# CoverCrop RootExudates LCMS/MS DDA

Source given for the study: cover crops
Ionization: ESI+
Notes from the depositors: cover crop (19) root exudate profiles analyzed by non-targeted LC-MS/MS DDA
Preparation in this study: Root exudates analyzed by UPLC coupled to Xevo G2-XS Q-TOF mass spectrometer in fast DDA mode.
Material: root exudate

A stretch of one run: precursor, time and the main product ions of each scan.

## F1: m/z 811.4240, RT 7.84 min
811.433 100
160.082 4
802.982 3
345.175 3
508.241 3
561.275 3
482.117 2
614.277 2
599.737 2
661.231 2
608.233 2
738.260 2
160.088 2
161.085 2
780.272 2
688.779 2
776.244 2
796.374 2
432.275 2
512.395 2
677.242 2
153.076 2
159.080 2
428.188 2
652.188 2
781.322 2
404.091 2
652.351 2

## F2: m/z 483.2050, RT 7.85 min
466.234 100
419.198 86
125.023 59
483.212 56
235.138 56
452.190 54
132.050 47
380.169 47
248.127 45
260.189 45
113.064 42
284.781 41
378.791 41
160.078 40
425.230 40
321.234 38
293.122 37
321.252 37
165.088 36
200.046 36
411.228 36
124.074 35
200.110 34
238.144 34
189.098 33
294.132 33
302.161 33
118.065 32

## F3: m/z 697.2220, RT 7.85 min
666.219 100
667.227 50
504.150 44
666.199 37
505.166 28
504.172 27
675.228 16
535.174 13
679.335 11
554.694 9
603.215 8
667.257 8
473.159 7
160.069 7
207.066 7
533.315 7
538.203 7
548.209 7
518.199 6
452.220 6
635.200 6
181.114 5
316.270 5
415.767 5
667.292 5
679.416 5
130.068 5
395.134 5

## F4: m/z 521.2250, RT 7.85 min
160.076 100
160.088 16
314.069 15
145.057 13
258.116 10
429.340 9
361.203 9
130.066 9
335.231 9
334.209 8
360.150 8
161.076 8
340.652 7
271.112 7
292.132 7
335.168 7
153.129 6
146.064 6
150.062 6
135.081 6
432.652 6
399.159 6
392.168 6
248.108 5
361.132 5
477.230 5
261.100 5
333.204 5

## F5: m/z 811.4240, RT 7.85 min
811.432 100
160.079 11
712.816 10
357.153 10
676.505 10
752.712 9
652.314 8
188.080 7
312.088 7
758.530 7
651.227 6
160.072 6
201.023 6
685.259 5
441.227 4
478.245 4
507.324 4
361.075 4
392.159 4
537.267 4
654.380 4
785.269 4
305.138 4
465.494 4
708.252 4
729.878 4
735.284 4
721.884 4

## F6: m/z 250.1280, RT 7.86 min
221.119 100
235.136 83
221.129 44
234.128 35
208.114 26
220.114 16
222.127 10
207.100 9
91.055 9
248.150 7
224.114 7
93.069 6
89.043 6
208.208 5
93.078 5
153.096 5
194.096 4
232.117 4
193.076 4
206.094 4
121.105 4
99.050 3
167.081 3
209.118 3
236.144 3
222.116 3
105.070 3
115.050 3

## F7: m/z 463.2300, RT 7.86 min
160.080 100
335.225 85
160.071 50
145.055 46
128.052 31
333.202 27
130.066 27
253.155 26
117.058 25
435.187 23
313.228 21
369.191 20
283.188 18
269.135 16
151.040 15
387.251 14
125.061 14
241.130 14
93.071 12
344.109 12
419.654 12
336.232 12
175.083 11
133.091 11
443.303 11
433.141 11
317.701 11
381.254 10

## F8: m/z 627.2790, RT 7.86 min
627.274 100
406.696 38
283.120 34
273.111 33
413.132 31
498.323 29
412.130 27
597.306 27
144.045 26
461.971 24
303.195 24
208.111 23
275.122 23
160.072 22
386.122 22
451.099 22
135.093 22
431.160 22
469.221 21
609.354 21
243.097 19
447.244 19
545.279 19
228.160 19
249.095 19
291.149 19
297.039 19
399.142 19

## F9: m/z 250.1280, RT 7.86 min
235.137 100
221.120 99
208.111 42
234.129 36
222.131 32
220.112 25
206.093 24
207.112 10
145.104 10
234.098 9
193.100 9
121.063 7
248.144 7
159.126 7
233.128 6
167.083 6
219.106 6
95.089 6
182.111 6
105.074 6
106.070 5
166.123 5
158.110 5
129.074 5
218.064 5
77.043 4
209.110 4
146.105 4

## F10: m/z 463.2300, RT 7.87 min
160.079 100
283.183 52
298.690 39
145.054 37
160.072 36
307.151 31
161.092 31
256.177 27
419.198 27
405.184 24
288.136 21
202.161 20
249.116 20
406.214 19
259.091 19
334.212 18
315.248 18
446.325 17
404.234 17
143.072 17
371.160 17
350.121 16
304.199 16
335.221 16
358.114 15
407.209 15
135.086 15
350.185 15

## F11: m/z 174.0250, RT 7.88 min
172.041 100
91.054 79
118.065 57
144.049 46
117.056 37
117.061 29
70.066 19
144.039 15
116.052 15
131.071 14
145.050 14
129.064 14
118.076 13
103.065 13
160.068 10
116.062 10
103.043 10
133.004 10
128.050 10
115.053 9
89.036 9
118.084 8
116.043 7
107.054 7
117.076 7
133.105 6
65.043 6
145.099 6

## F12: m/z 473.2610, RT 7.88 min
438.217 100
173.103 83
356.046 82
145.050 77
377.025 74
413.305 74
336.272 73
150.134 67
275.134 65
215.101 62
443.181 62
174.070 61
444.128 61
211.063 59
392.101 59
320.099 56
343.167 55
390.848 55
197.086 52
357.087 52
455.190 52
173.128 50
220.110 47
443.158 47
136.067 45
234.105 45
406.111 45
456.975 45
